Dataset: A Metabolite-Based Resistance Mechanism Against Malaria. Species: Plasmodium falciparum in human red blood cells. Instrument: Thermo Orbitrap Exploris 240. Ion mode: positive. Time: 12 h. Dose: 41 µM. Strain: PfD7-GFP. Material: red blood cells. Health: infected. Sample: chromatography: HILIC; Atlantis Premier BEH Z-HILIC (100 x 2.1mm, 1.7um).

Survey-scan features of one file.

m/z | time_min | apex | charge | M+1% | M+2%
81.0309 | 8.54 | 5.7e4 | - | - | -
853.7709 | 8.54 | 5.2e4 | - | - | -
473.3438 | 8.54 | 4.9e4 | - | - | -
872.8298 | 8.55 | 1.0e5 | - | - | -
305.1566 | 8.57 | 1.3e5 | - | - | -
331.2086 | 8.57 | 7.3e4 | - | - | -
315.0956 | 8.57 | 4.7e4 | - | - | -
789.7996 | 8.57 | 4.3e4 | - | - | -
273.1669 | 8.58 | 8.5e4 | - | - | -
443.3334 | 8.58 | 6.2e4 | - | - | -
250.0408 | 8.61 | 1.1e5 | - | - | -
203.2227 | 8.63 | 4.4e5 | 1 | 11 | -
217.1043 | 8.63 | 3.5e5 | 1 | 9 | -
261.1305 | 8.63 | 3.1e5 | 1 | 14 | -
144.1016 | 8.63 | 2.3e5 | 1 | 8 | -
173.0781 | 8.63 | 2.3e5 | 1 | 8 | -
215.1250 | 8.63 | 7.9e4 | - | - | -
352.2453 | 8.63 | 5.7e4 | - | - | -
250.1773 | 8.63 | 5.7e4 | - | - | -
299.1824 | 8.63 | 5.6e4 | - | - | -
139.0476 | 8.63 | 5.2e4 | - | - | -
341.2657 | 8.63 | 4.8e4 | - | - | -
176.1278 | 8.64 | 5.4e4 | - | - | -
182.0897 | 8.64 | 4.9e4 | - | - | -
146.1649 | 8.66 | 4.8e5 | 1 | 7 | -
241.1544 | 8.66 | 8.2e4 | 1 | 18 | -
310.9124 | 8.66 | 8.0e4 | - | - | -
511.8538 | 8.66 | 4.6e4 | 1 | 37 | -
229.1543 | 8.66 | 4.3e4 | - | - | -
194.1172 | 8.68 | 3.4e5 | - | - | -
378.8997 | 8.68 | 1.1e5 | - | - | -
446.8870 | 8.68 | 1.1e5 | - | - | -
349.8914 | 8.68 | 8.0e4 | - | - | -
417.8788 | 8.68 | 6.2e4 | - | - | -
582.8615 | 8.68 | 5.4e4 | - | - | -
504.8457 | 8.68 | 4.8e4 | - | - | -
514.8742 | 8.69 | 7.2e4 | - | - | -
442.8689 | 8.69 | 5.9e4 | - | - | -
436.8583 | 8.69 | 5.9e4 | - | - | -
374.8816 | 8.69 | 5.8e4 | - | - | -
368.8708 | 8.69 | 5.6e4 | - | - | -
375.8793 | 8.69 | 5.1e4 | - | - | -
242.9250 | 8.71 | 2.7e5 | - | - | -
307.8921 | 8.71 | 1.0e5 | - | - | -
305.1478 | 8.72 | 1.1e5 | 1 | 12 | 41
305.1079 | 8.72 | 4.9e4 | - | - | -
443.8665 | 8.72 | 4.8e4 | - | - | -
113.1071 | 8.74 | 2.9e5 | - | - | -
283.1261 | 8.74 | 8.3e4 | - | - | -
103.1228 | 8.74 | 6.0e4 | - | - | -
144.1381 | 8.74 | 5.3e4 | - | - | -
171.1489 | 8.75 | 2.0e5 | - | - | -
306.8943 | 8.75 | 9.2e4 | - | - | -
69.0446 | 8.78 | 6.9e4 | - | - | -
232.8962 | 8.80 | 9.7e4 | - | - | -
245.1063 | 8.80 | 8.6e4 | 1 | 13 | -
274.0853 | 8.80 | 6.5e4 | - | - | -
317.1451 | 8.80 | 4.8e4 | - | - | -
187.1074 | 8.80 | 4.8e4 | - | - | -
130.1588 | 8.81 | 3.3e5 | - | - | -
230.0954 | 8.81 | 2.0e5 | 1 | 11 | -
162.9067 | 8.83 | 9.3e4 | - | - | -
284.8137 | 8.83 | 5.5e4 | - | - | -
184.8886 | 8.83 | 4.5e4 | - | - | -
170.0323 | 8.86 | 1.5e5 | - | - | -
112.0948 | 8.86 | 6.8e4 | - | - | -
278.1230 | 8.88 | 1.2e5 | 1 | 16 | -
253.1213 | 8.89 | 7.3e4 | - | - | -
312.0038 | 8.89 | 5.8e4 | - | - | -
283.1260 | 8.89 | 5.6e4 | - | - | -
244.0165 | 8.91 | 5.7e4 | - | - | -
184.9852 | 8.92 | 3.6e5 | - | - | -
176.0291 | 8.92 | 3.0e5 | - | - | -
75.0997 | 8.92 | 2.7e5 | - | - | -
312.0150 | 8.92 | 1.1e5 | - | - | -
244.0277 | 8.94 | 1.5e5 | - | - | -
378.1776 | 8.94 | 9.5e4 | - | - | -
86.0598 | 8.94 | 8.1e4 | - | - | -
247.1286 | 8.94 | 5.4e4 | - | - | -
233.9987 | 8.94 | 5.4e4 | - | - | -
531.2287 | 8.94 | 4.4e4 | - | - | -
172.0305 | 8.95 | 1.2e5 | - | - | -
129.1021 | 8.95 | 1.1e5 | 1 | 9 | -
422.1053 | 8.95 | 1.1e5 | - | - | -
130.1589 | 8.97 | 3.2e5 | - | - | -
406.1313 | 8.97 | 2.1e5 | 1 | 16 | -
384.1495 | 8.97 | 8.6e4 | 1 | 16 | -
247.1397 | 8.98 | 2.4e5 | 1 | 12 | -
90.9764 | 8.98 | 1.9e5 | - | - | -
192.0143 | 8.98 | 1.8e5 | - | - | -
171.0357 | 8.98 | 8.5e4 | - | - | -
132.0694 | 8.98 | 6.4e4 | - | - | -
132.0711 | 8.98 | 6.2e4 | - | - | -
132.0799 | 9.00 | 2.4e5 | - | - | -
616.1755 | 9.00 | 2.2e5 | 1 | 41 | -
509.2468 | 9.00 | 1.6e5 | 1 | 21 | -
94.0618 | 9.00 | 6.7e4 | - | - | -
416.1971 | 9.01 | 4.9e5 | 1 | 11 | -
133.0735 | 9.01 | 3.3e5 | - | - | -
438.1790 | 9.01 | 2.7e5 | 1 | 16 | -
83.0602 | 9.01 | 1.8e5 | - | - | -
152.0218 | 9.01 | 1.1e5 | - | - | -
342.0451 | 9.01 | 7.6e4 | - | - | -
295.1283 | 9.01 | 5.4e4 | - | - | -
301.9863 | 9.01 | 5.2e4 | - | - | -
264.1430 | 9.01 | 5.2e4 | - | - | -
323.0836 | 9.01 | 5.1e4 | - | - | -
136.0479 | 9.03 | 3.9e5 | 1 | 5 | -
307.1097 | 9.03 | 3.5e5 | 1 | 10 | -
329.0916 | 9.03 | 1.5e5 | 1 | 11 | -
547.2662 | 9.03 | 8.1e4 | - | - | -
569.2481 | 9.03 | 7.3e4 | - | - | -
460.1608 | 9.03 | 7.1e4 | - | - | -
249.1554 | 9.03 | 5.9e4 | - | - | -
356.1958 | 9.05 | 4.6e4 | - | - | -
75.0999 | 9.08 | 2.7e5 | - | - | -
134.0186 | 9.08 | 1.2e5 | - | - | -
94.0619 | 9.08 | 1.1e5 | - | - | -
400.1595 | 9.08 | 9.4e4 | - | - | -
162.1122 | 9.08 | 7.6e4 | - | - | -
158.9637 | 9.08 | 5.2e4 | - | - | -
247.1084 | 9.09 | 3.6e5 | 1 | 8 | -
315.0957 | 9.09 | 4.6e4 | - | - | -
263.0823 | 9.11 | 4.5e5 | 1 | 8 | 6
368.2193 | 9.11 | 6.2e4 | 1 | 30 | -
317.1452 | 9.12 | 7.1e4 | - | - | -
130.1588 | 9.14 | 3.4e5 | - | - | -
114.0660 | 9.15 | 3.2e5 | - | - | -
494.8108 | 9.15 | 5.7e4 | 1 | 19 | -
122.0810 | 9.15 | 4.8e4 | - | - | -
256.1751 | 9.19 | 8.5e4 | - | - | -
180.0031 | 9.20 | 1.4e5 | - | - | -
217.1292 | 9.20 | 1.2e5 | 1 | 11 | -
126.0217 | 9.20 | 1.1e5 | - | - | -
169.9856 | 9.20 | 7.9e4 | - | - | -
300.0039 | 9.20 | 7.7e4 | - | - | -
168.0426 | 9.20 | 5.4e4 | - | - | -
164.0292 | 9.22 | 3.3e5 | 1 | 5 | -
124.0787 | 9.22 | 1.5e5 | - | - | -
102.0548 | 9.22 | 8.0e4 | - | - | -
305.0692 | 9.22 | 7.6e4 | - | - | -
143.1541 | 9.22 | 7.5e4 | - | - | -
129.0657 | 9.23 | 2.7e5 | 1 | 5 | -
232.0166 | 9.23 | 6.7e4 | - | - | -
72.0807 | 9.25 | 2.1e5 | - | - | -
117.1384 | 9.25 | 5.3e4 | - | - | -
97.0758 | 9.28 | 6.1e4 | - | - | -
90.9764 | 9.31 | 1.3e5 | - | - | -
113.1071 | 9.32 | 3.1e5 | 1 | 8 | -
209.0952 | 9.32 | 5.5e4 | - | - | -
206.1020 | 9.34 | 5.1e4 | - | - | -
75.0996 | 9.35 | 3.4e5 | - | - | -
139.1227 | 9.35 | 2.3e5 | 1 | 9 | -
184.1805 | 9.37 | 1.7e5 | - | - | -
157.1333 | 9.37 | 6.5e4 | - | - | -
156.1493 | 9.37 | 5.6e4 | - | - | -
182.1649 | 9.38 | 1.4e5 | - | - | -
306.8946 | 9.38 | 4.9e4 | - | - | -
251.1850 | 9.38 | 4.8e4 | - | - | -
385.1283 | 9.40 | 9.2e4 | 1 | 16 | -
307.8925 | 9.40 | 4.9e4 | - | - | -
158.9638 | 9.40 | 4.4e4 | - | - | -
115.1228 | 9.42 | 3.2e5 | - | - | -
90.9764 | 9.42 | 1.2e5 | - | - | -
114.0911 | 9.42 | 9.0e4 | - | - | -
239.1486 | 9.43 | 1.9e5 | - | - | -
118.1224 | 9.43 | 4.7e4 | - | - | -
190.1257 | 9.45 | 6.8e4 | - | - | -
195.1225 | 9.46 | 2.1e5 | - | - | -
184.9852 | 9.49 | 4.6e5 | - | - | -
375.3212 | 9.49 | 4.7e4 | - | - | -
100.1119 | 9.51 | 1.1e5 | - | - | -
284.2064 | 9.51 | 6.0e4 | - | - | -
327.1294 | 9.52 | 7.2e4 | - | - | -
240.1803 | 9.52 | 6.7e4 | - | - | -
280.6891 | 9.52 | 5.2e4 | - | - | -
247.1083 | 9.54 | 1.1e5 | - | - | -
300.2012 | 9.54 | 8.6e4 | - | - | -
299.0432 | 9.55 | 4.8e5 | - | - | -
88.0755 | 9.55 | 2.2e5 | - | - | -
151.0962 | 9.55 | 7.2e4 | - | - | -
352.2453 | 9.55 | 6.8e4 | - | - | -
186.2213 | 9.55 | 4.3e4 | - | - | -
537.1419 | 9.57 | 2.9e5 | - | - | -
102.1275 | 9.57 | 1.3e5 | - | - | -
144.9566 | 9.57 | 8.5e4 | - | - | -
228.1955 | 9.57 | 6.6e4 | - | - | -
128.0704 | 9.57 | 4.6e4 | - | - | -
172.0668 | 9.58 | 3.4e5 | - | - | -
302.1140 | 9.58 | 2.7e5 | - | - | -
410.1651 | 9.60 | 3.2e5 | - | - | -
191.1024 | 9.60 | 1.8e5 | - | - | -
81.9210 | 9.61 | 4.4e5 | - | - | -
503.2003 | 9.61 | 3.8e5 | - | - | -
775.2153 | 9.61 | 2.7e5 | - | - | -
760.3603 | 9.61 | 2.6e5 | - | - | -
537.1160 | 9.61 | 2.6e5 | - | - | -
756.2588 | 9.61 | 1.9e5 | - | - | -
872.3070 | 9.61 | 1.8e5 | - | - | -
136.0616 | 9.61 | 1.3e5 | - | - | -
